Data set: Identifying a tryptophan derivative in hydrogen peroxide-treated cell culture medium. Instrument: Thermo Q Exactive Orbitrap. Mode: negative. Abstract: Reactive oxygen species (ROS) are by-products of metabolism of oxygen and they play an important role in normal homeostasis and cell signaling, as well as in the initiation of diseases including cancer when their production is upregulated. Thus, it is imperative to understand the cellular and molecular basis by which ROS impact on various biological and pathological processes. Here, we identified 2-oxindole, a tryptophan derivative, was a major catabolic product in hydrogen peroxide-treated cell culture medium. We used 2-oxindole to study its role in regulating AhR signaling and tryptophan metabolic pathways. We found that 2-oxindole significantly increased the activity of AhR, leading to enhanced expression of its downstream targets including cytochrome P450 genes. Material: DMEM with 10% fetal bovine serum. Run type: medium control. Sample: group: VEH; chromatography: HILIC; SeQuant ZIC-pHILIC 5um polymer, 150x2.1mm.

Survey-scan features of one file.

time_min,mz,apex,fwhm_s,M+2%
24.95,394.851,6.3e4,14,-
24.95,352.894,5.0e4,14,-
24.95,368.872,3.7e4,10,-
24.97,180.957,1.4e5,21,-
24.97,224.906,1.1e5,35,-
24.97,240.949,3.9e4,13,-
24.97,318.923,3.8e4,9,-
24.99,107.933,7.3e4,293,-
25.01,146.985,6.4e4,19,-
25.01,118.951,2.5e4,11,-
25.04,134.985,9.7e4,26,-
25.04,196.935,5.9e4,19,-
25.04,244.947,2.3e4,12,-
25.06,162.998,1.0e5,5,-
25.06,188.987,4.3e4,5,-
25.06,182.955,2.5e4,11,-
25.06,145.007,2.4e4,6,-
25.08,160.964,6.7e4,25,-
25.10,166.053,1.3e5,14,-
25.10,101.060,4.6e4,7,-
25.10,281.249,2.1e4,31,-
25.14,105.935,1.6e5,35,-
25.14,140.965,1.1e5,34,-
25.14,178.975,5.5e4,26,-
25.14,194.952,5.1e4,24,-
25.21,283.264,2.7e4,36,-
25.21,408.855,2.3e4,14,-
25.26,100.966,5.0e4,5,-
25.26,94.963,4.2e4,8,-
25.28,95.985,5.6e4,5,-
25.28,154.946,5.2e4,23,-
25.28,116.927,4.5e4,26,-
25.28,355.873,2.7e4,15,-
25.28,250.948,2.5e4,24,-
25.30,286.047,6.0e4,43,-
25.30,416.842,5.9e4,10,-
25.30,194.905,3.0e4,15,-
25.30,173.957,2.7e4,23,-
25.33,350.870,7.0e4,10,-
25.35,310.878,9.5e4,11,-
25.37,244.906,1.7e5,11,-
25.37,194.952,3.8e4,8,-
25.37,98.966,3.5e4,24,-
25.39,366.844,4.4e4,8,-
25.39,432.816,3.5e4,8,-
25.39,96.984,3.0e4,32,-
25.39,288.896,2.7e4,10,-
25.42,96.969,2.0e5,46,-
25.42,178.933,1.2e5,16,-
25.42,326.852,7.2e4,9,-
25.42,448.790,2.6e4,9,-
25.44,260.880,1.5e5,17,-
25.44,382.819,3.1e4,9,-
25.47,342.826,6.4e4,23,-
25.47,304.870,4.0e4,21,-
25.47,404.826,2.6e4,20,-
25.47,464.764,2.3e4,9,-
25.47,262.878,2.2e4,20,-
25.49,398.792,2.6e4,11,-
25.51,105.935,1.6e5,59,-
25.56,216.931,2.1e4,38,-
25.59,92.024,6.5e4,140,-
25.59,122.035,3.3e4,28,-
25.61,140.939,4.1e4,34,-
25.61,91.005,3.2e4,62,-
25.61,158.936,2.5e4,38,-
25.63,125.899,1.0e5,210,-
25.63,125.898,6.8e4,163,-
25.66,200.941,1.7e5,34,-
25.66,194.907,1.0e5,26,-
25.66,160.985,7.2e4,9,-
25.66,116.936,6.7e4,7,-
25.66,156.951,6.3e4,28,-
25.66,184.929,4.6e4,34,-
25.66,140.004,4.4e4,10,-
25.66,96.001,4.3e4,9,-
25.66,150.946,3.1e4,31,-
25.66,117.027,3.0e4,10,-
25.66,161.944,2.7e4,46,-
25.66,116.890,2.6e4,15,-
25.66,244.931,2.4e4,35,-
25.66,203.834,2.2e4,172,-
25.68,358.800,1.9e5,23,-
25.68,420.800,1.1e5,23,-
25.68,282.888,1.0e5,26,-
25.68,194.949,8.2e4,38,-
25.68,172.925,6.8e4,17,-
25.68,238.885,6.4e4,27,-
25.68,498.775,5.9e4,17,-
25.68,414.766,5.7e4,23,-
25.68,117.954,5.7e4,41,-
25.68,360.798,5.5e4,23,-
25.68,239.862,3.5e4,17,-
25.68,496.712,3.5e4,31,-
25.68,458.756,3.4e4,24,-
25.68,96.984,3.0e4,15,-
25.68,194.936,2.5e4,30,-
25.68,256.861,2.4e4,23,-
25.71,210.881,1.1e5,20,-
25.71,202.917,6.2e4,35,-
25.71,322.842,5.7e4,23,-
25.71,314.851,3.3e4,19,-
25.71,520.757,3.1e4,26,-
25.71,258.884,2.7e4,24,-
25.71,134.969,2.6e4,21,-
25.71,144.953,2.4e4,27,-
25.73,84.008,1.4e5,16,-
25.73,300.860,1.4e5,19,-
25.73,74.967,1.3e5,25,-
25.73,119.001,1.1e5,19,-
25.73,360.862,8.1e4,17,-
25.73,474.730,6.8e4,19,-
25.73,115.974,5.4e4,25,-
25.73,94.963,4.5e4,9,-
25.73,150.959,4.1e4,37,-
25.73,94.997,4.0e4,10,-
25.73,179.929,3.5e4,21,-
25.73,432.738,3.4e4,15,-
25.73,138.990,2.9e4,20,-
25.73,514.684,2.4e4,16,-
25.75,254.871,1.0e5,16,-
25.75,278.852,9.2e4,24,-
25.75,536.731,7.9e4,17,43
25.75,232.905,7.0e4,27,-
25.75,430.740,6.6e4,19,-
25.75,190.882,5.6e4,28,-
25.75,382.844,5.6e4,23,-
25.75,100.964,5.3e4,27,-
25.75,512.686,4.9e4,21,-
25.75,636.687,3.6e4,15,-
25.75,422.798,3.4e4,24,-
25.75,276.895,3.1e4,23,-
25.75,476.728,2.8e4,19,-
25.75,256.870,2.7e4,16,-
25.75,598.732,2.5e4,15,-
25.77,240.857,8.5e4,20,-
25.77,236.926,5.0e4,12,-
25.77,140.004,4.5e4,8,-
25.77,340.830,4.4e4,21,-
25.77,242.895,3.8e4,21,-
25.77,218.914,3.8e4,20,-
25.77,98.966,3.7e4,35,-
25.77,294.852,3.5e4,24,-
25.77,296.824,2.6e4,15,-
25.77,232.892,2.5e4,25,-
25.77,370.805,2.5e4,19,-
25.77,674.644,2.2e4,16,-
25.79,254.863,1.4e5,30,-
25.79,210.926,5.0e4,45,-
25.79,183.965,3.9e4,34,-
25.79,198.853,3.9e4,25,-
25.79,159.964,3.3e4,23,-
25.79,272.828,3.1e4,23,-
25.79,270.849,3.0e4,23,-
25.79,188.902,3.0e4,25,-
25.79,72.957,2.9e4,18,-
25.79,212.905,2.5e4,27,-
25.79,123.979,2.5e4,23,-
25.81,116.981,1.6e5,8,-
25.81,162.953,9.4e4,28,-
25.81,93.018,8.0e4,23,-
25.81,160.985,7.1e4,8,-
25.81,340.814,3.5e4,19,-
25.81,127.896,3.5e4,180,-
25.81,161.956,2.6e4,28,-
25.81,202.901,2.4e4,19,-
25.81,392.775,2.4e4,22,-
25.81,416.764,2.2e4,17,-
25.83,96.001,4.1e4,17,-
25.85,116.936,1.3e5,5,-
25.85,107.035,5.5e4,23,-
25.85,91.029,2.6e4,48,-
25.85,148.051,2.1e4,66,-
25.88,156.939,1.5e5,41,-
25.88,136.051,2.7e4,12,-
25.88,163.062,2.4e4,27,-
25.90,134.915,1.3e5,41,-
25.90,93.018,6.9e4,20,-
25.96,94.963,4.8e4,49,-
26.01,116.937,4.0e4,5,-
26.08,98.966,3.4e4,33,-
26.22,93.018,6.5e4,6,-
26.22,326.852,4.0e4,18,-
26.22,162.939,2.7e4,31,-
26.29,101.980,2.2e4,50,-
26.31,238.889,5.3e4,33,-
26.33,244.906,7.5e4,26,-
26.33,310.878,3.3e4,37,-
26.33,132.056,2.6e4,46,-
26.54,146.965,1.9e5,141,-
26.54,95.985,7.1e4,23,-
26.54,194.952,4.3e4,24,-
26.68,93.018,6.1e4,10,-
26.75,114.935,7.4e4,14,-
26.77,95.985,2.8e4,25,-
26.79,91.037,2.6e4,51,-
26.81,93.018,6.2e4,8,-
26.86,194.952,4.7e4,22,-
26.91,93.018,5.6e4,6,-
26.91,98.966,3.3e4,25,-
26.93,114.935,6.9e4,17,-
27.07,91.005,2.6e4,15,-
27.14,91.039,1.7e5,32,-
27.18,114.936,7.2e4,11,-
27.18,94.997,4.2e4,44,-
27.18,94.963,4.1e4,37,-
27.37,93.018,6.6e4,30,-
27.44,174.954,3.9e4,54,-
27.46,91.039,1.6e5,6,-
27.46,116.927,8.4e4,138,-
27.46,92.024,4.1e4,12,-
27.46,98.966,3.7e4,53,-
27.53,93.018,6.4e4,14,-
27.60,114.935,7.4e4,50,-
27.62,91.037,2.7e4,14,-
27.67,91.029,2.9e4,19,-
27.71,154.947,1.0e5,176,-
27.71,93.018,6.4e4,21,-
27.74,94.962,4.2e4,28,-
27.83,94.997,4.2e4,46,-
27.90,107.035,9.3e4,51,-
27.94,93.018,6.6e4,6,-
27.94,91.029,2.9e4,18,-
27.97,83.024,1.0e5,59,-
27.97,92.024,5.8e4,37,-
27.99,98.966,3.6e4,28,-
28.08,94.996,4.5e4,228,-
28.08,174.954,3.7e4,101,-
28.15,94.963,4.1e4,39,-
28.20,194.939,3.0e4,140,-
28.22,93.018,6.6e4,11,-
28.22,92.024,6.4e4,19,-
28.24,114.935,6.6e4,37,-
28.29,91.029,2.6e4,11,-
28.50,91.006,2.4e4,33,-
28.52,93.018,6.5e4,7,-
28.57,83.024,6.8e4,10,-
28.66,92.024,5.3e4,19,-
28.71,114.936,6.2e4,60,-
28.82,93.018,6.5e4,14,-
28.82,98.966,3.4e4,43,-
28.91,194.952,5.1e4,125,-
28.98,93.018,6.4e4,17,-
29.08,94.963,4.0e4,22,-
29.08,91.005,2.6e4,47,-
29.14,98.966,3.6e4,22,-
29.40,94.997,3.4e4,14,-
29.42,114.936,6.1e4,18,-
29.42,91.029,2.4e4,17,-
29.44,98.966,2.9e4,6,-
29.65,174.954,3.1e4,15,-
29.67,114.936,6.5e4,40,-
29.67,98.966,3.2e4,6,-
29.72,91.039,1.8e5,136,-
29.81,98.966,3.0e4,8,-
29.84,161.046,2.6e4,14,-
29.88,91.039,1.8e5,10,-
29.88,174.954,2.8e4,17,-
